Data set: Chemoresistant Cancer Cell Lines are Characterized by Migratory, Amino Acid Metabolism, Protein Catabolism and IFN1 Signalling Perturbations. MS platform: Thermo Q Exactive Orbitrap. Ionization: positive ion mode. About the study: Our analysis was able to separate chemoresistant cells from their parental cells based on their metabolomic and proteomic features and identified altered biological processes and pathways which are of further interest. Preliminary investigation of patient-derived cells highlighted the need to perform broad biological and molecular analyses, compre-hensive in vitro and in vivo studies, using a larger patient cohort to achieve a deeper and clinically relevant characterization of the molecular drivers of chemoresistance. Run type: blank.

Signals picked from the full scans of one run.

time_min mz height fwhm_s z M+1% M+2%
27.07 276.1589 2.4e5 6 - - -
27.07 195.0879 2.3e5 8 - - -
27.07 390.9640 1.7e5 4 - - -
27.07 151.8617 1.7e5 9 - - -
27.07 277.9577 1.6e5 5 - - -
27.07 281.2113 1.4e5 6 - - -
27.09 346.9819 1.1e6 6 - - -
27.09 257.1518 1.1e6 25 - - -
27.09 212.0741 9.8e5 166 - - -
27.09 120.0809 8.6e5 7 - - -
27.09 233.9676 7.5e5 9 - - -
27.09 168.0692 7.4e5 6 - - -
27.09 194.0848 6.5e5 12 - - -
27.09 149.0136 3.0e5 8 - - -
27.09 425.9432 2.7e5 4 - - -
27.09 597.6371 2.0e5 7 - - -
27.09 111.0554 1.9e5 7 - - -
27.09 145.0972 1.8e5 8 - - -
27.09 318.9390 1.7e5 7 - - -
27.11 212.1121 6.6e5 15 - - -
27.11 427.9325 4.1e5 5 - - -
27.11 150.1126 3.3e5 8 - - -
27.11 470.1437 2.7e5 4 - - -
27.11 237.9457 2.4e5 5 - - -
27.11 167.1067 2.4e5 8 - - -
27.11 160.0968 1.9e5 7 - - -
27.12 130.0500 5.2e5 13 - - -
27.12 250.9939 4.3e5 9 - - -
27.12 102.0914 4.2e5 10 - - -
27.12 423.1828 3.8e5 6 - - -
27.12 189.0578 3.4e5 6 - - -
27.12 519.1789 3.2e5 6 - - -
27.14 199.1695 8.6e5 18 - - -
27.14 223.0965 8.4e5 18 - - -
27.14 177.0547 6.2e5 11 - - -
27.14 841.9495 5.5e5 6 - - -
27.14 242.1750 4.0e5 4 - - -
27.14 217.0067 3.1e5 5 - - -
27.14 257.9678 2.8e5 6 - - -
27.15 174.0010 8.4e5 12 - - -
27.15 197.0170 6.3e5 14 - - -
27.15 220.1333 4.5e5 6 - - -
27.15 216.1959 4.4e5 5 - - -
27.15 120.0237 4.0e5 9 - - -
27.15 214.1802 3.6e5 6 - - -
27.17 304.2481 1.1e6 23 - - -
27.17 294.2064 1.0e6 33 - - -
27.17 447.9151 5.5e5 6 - - -
27.17 261.1597 5.0e5 19 - - -
27.17 264.2533 4.9e5 6 - - -
27.17 217.1799 4.8e5 6 - - -
27.18 342.2653 1.0e6 17 - - -
27.18 428.2757 7.3e5 9 - - -
27.18 362.7885 7.2e5 6 - - -
27.18 244.2271 6.3e5 8 - - -
27.20 249.1848 7.7e5 29 - - -
27.20 340.3151 7.4e5 8 - - -
27.20 343.3060 6.8e5 5 - - -
27.20 198.0011 5.9e5 10 - - -
27.20 121.0189 5.4e5 8 - - -
27.20 155.1179 5.3e5 7 - - -
27.20 106.0864 4.7e5 7 - - -
27.21 497.3376 1.1e6 32 - - -
27.21 353.2068 9.9e5 26 - - -
27.21 223.1694 7.0e5 6 - - -
27.21 317.2873 5.5e5 5 - - -
27.21 253.1913 5.4e5 12 - - -
27.21 100.1091 5.3e5 8 - - -
27.21 183.1381 4.6e5 9 - - -
27.21 159.1573 4.5e5 10 - - -
27.23 453.4487 1.1e6 5 - - -
27.23 340.3280 1.1e6 14 - - -
27.23 401.2472 1.0e6 40 - - -
27.23 271.2267 9.6e5 19 - - -
27.23 343.1540 9.6e5 12 - - -
27.23 344.3144 6.0e5 8 - - -
27.23 240.1311 5.7e5 16 - - -
27.23 238.1801 3.9e5 9 - - -
27.24 227.2128 9.1e5 8 - - -
27.24 212.1645 8.7e5 17 - - -
27.24 286.2740 6.9e5 10 - - -
27.24 183.0782 4.6e5 8 - - -
27.26 238.1437 7.5e5 15 - - -
27.27 324.8260 6.1e5 7 - - -
27.27 173.1648 4.7e5 10 - - -
27.29 196.1697 1.0e6 22 - - -
27.29 253.1795 9.7e5 11 - - -
27.29 352.3054 6.3e5 15 - - -
27.29 275.1756 6.2e5 15 - - -
27.29 285.8163 4.4e5 5 - - -
27.30 277.2297 8.9e5 14 - - -
27.30 265.1038 8.6e5 18 - - -
27.30 308.2796 7.0e5 13 - - -
27.30 210.1685 6.3e5 24 - - -
27.30 113.5853 4.2e5 8 - - -
27.30 167.1066 4.2e5 7 - - -
27.32 195.1228 8.2e5 12 - - -
27.32 340.1791 6.8e5 16 - - -
27.32 171.1491 6.8e5 7 - - -
27.32 258.2428 6.7e5 14 - - -
